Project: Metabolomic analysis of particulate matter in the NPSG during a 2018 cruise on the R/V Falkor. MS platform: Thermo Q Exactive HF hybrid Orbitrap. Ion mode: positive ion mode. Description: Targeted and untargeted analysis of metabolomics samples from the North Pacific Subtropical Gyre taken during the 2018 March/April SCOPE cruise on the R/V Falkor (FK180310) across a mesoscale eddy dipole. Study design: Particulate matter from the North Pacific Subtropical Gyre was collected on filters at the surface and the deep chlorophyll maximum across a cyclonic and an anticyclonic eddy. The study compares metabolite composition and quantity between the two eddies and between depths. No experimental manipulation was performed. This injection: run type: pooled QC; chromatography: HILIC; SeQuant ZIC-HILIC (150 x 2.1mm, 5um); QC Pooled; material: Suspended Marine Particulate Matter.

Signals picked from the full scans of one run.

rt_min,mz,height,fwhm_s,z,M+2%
0.75,462.270,5.7e4,6,-,-
0.76,758.821,7.0e4,6,-,-
0.76,284.197,6.3e4,19,-,-
0.78,60.064,5.8e4,13,-,-
0.78,432.260,5.6e4,19,-,-
0.79,101.080,9.1e4,74,-,-
0.79,127.087,7.5e4,16,-,-
0.79,167.154,5.3e4,7,-,-
0.81,124.044,6.9e4,7,-,-
0.81,99.092,6.2e4,8,-,-
0.81,460.291,5.4e4,8,-,-
0.82,332.170,6.6e4,25,-,-
0.82,151.012,6.0e4,13,-,-
0.82,418.280,6.0e4,6,-,-
0.82,427.231,5.6e4,8,-,-
0.87,339.142,7.7e4,18,-,-
0.87,227.350,5.9e4,15,-,-
0.88,239.089,7.5e4,45,-,-
0.90,151.123,1.4e5,454,-,-
0.90,153.102,5.8e4,9,-,-
0.91,227.212,8.2e4,72,-,-
0.91,359.881,7.6e4,14,-,-
0.91,422.238,6.7e4,16,-,-
0.93,154.123,8.0e4,459,-,-
0.93,216.160,5.2e4,13,-,-
0.94,237.111,8.8e4,293,-,-
0.94,307.194,6.9e4,34,-,-
0.94,213.099,6.2e4,8,-,-
0.94,241.155,5.6e4,10,-,-
0.94,85.065,5.4e4,10,-,-
0.96,224.128,1.0e5,91,-,-
0.96,313.126,9.0e4,91,-,-
0.96,318.028,6.6e4,50,-,-
0.96,73.077,6.3e4,9,-,-
0.96,170.089,6.0e4,6,-,-
0.96,231.060,5.5e4,21,-,-
0.97,390.212,7.4e4,74,-,-
0.97,410.239,7.1e4,74,-,-
0.97,87.056,4.7e4,7,-,-
0.99,122.072,7.4e4,7,-,-
0.99,276.217,7.1e4,13,-,-
0.99,381.188,6.4e4,11,-,-
0.99,84.056,6.3e4,16,-,-
0.99,140.082,6.0e4,13,-,-
0.99,187.144,5.8e4,15,-,-
1.00,210.113,1.2e5,93,-,-
1.00,93.041,6.9e4,76,-,-
1.00,350.181,6.7e4,15,-,-
1.05,357.152,8.0e4,19,-,-
1.05,194.085,6.4e4,10,-,-
1.06,351.220,5.7e4,15,-,-
1.06,113.071,5.5e4,8,-,-
1.06,381.231,4.7e4,6,-,-
1.08,60.064,6.8e4,5,-,-
1.08,250.129,5.1e4,8,-,-
1.09,383.205,7.1e4,59,-,-
1.09,246.134,6.4e4,72,-,-
1.09,165.127,6.2e4,20,-,-
1.11,355.173,6.1e4,62,-,-
1.14,128.107,5.7e4,8,-,-
1.17,167.118,5.4e4,13,-,-
1.20,422.239,5.6e4,25,-,-
1.21,137.984,6.3e4,18,-,-
1.21,157.170,5.6e4,27,-,-
1.21,315.142,5.0e4,16,-,-
1.23,359.168,4.8e4,16,-,-
1.24,187.144,5.7e4,6,-,-
1.26,213.099,7.0e4,55,-,-
1.26,87.056,5.5e4,8,-,-
1.26,385.221,5.4e4,7,-,-
1.26,281.137,5.0e4,13,-,-
1.27,321.210,6.3e4,14,-,-
1.27,194.085,5.8e4,20,-,-
1.27,397.183,5.2e4,24,-,-
1.27,172.116,4.8e4,15,-,-
1.29,102.034,8.0e4,33,-,-
1.29,357.152,5.9e4,47,-,-
1.29,99.092,5.1e4,8,-,-
1.30,319.195,6.4e4,75,-,-
1.30,127.112,5.2e4,8,-,-
1.30,142.123,5.1e4,17,-,-
1.30,323.147,5.1e4,9,-,-
1.32,432.259,7.6e4,26,-,-
1.32,266.160,6.6e4,15,-,-
1.32,293.136,5.5e4,12,-,-
1.32,353.235,5.1e4,17,-,-
1.33,151.148,6.6e4,44,-,-
1.33,530.815,4.9e4,12,-,-
1.35,167.143,6.4e4,32,-,-
1.35,329.195,5.4e4,14,-,-
1.35,139.087,5.3e4,14,-,-
1.35,362.254,5.3e4,17,-,-
1.35,223.096,5.1e4,21,-,-
1.35,231.123,4.9e4,20,-,-
1.35,96.958,4.9e4,11,-,-
1.35,570.809,4.8e4,6,-,-
1.35,227.090,4.7e4,9,-,-
1.38,113.096,5.9e4,10,-,-
1.38,167.118,4.4e4,9,-,-
1.40,388.269,5.5e4,5,-,-
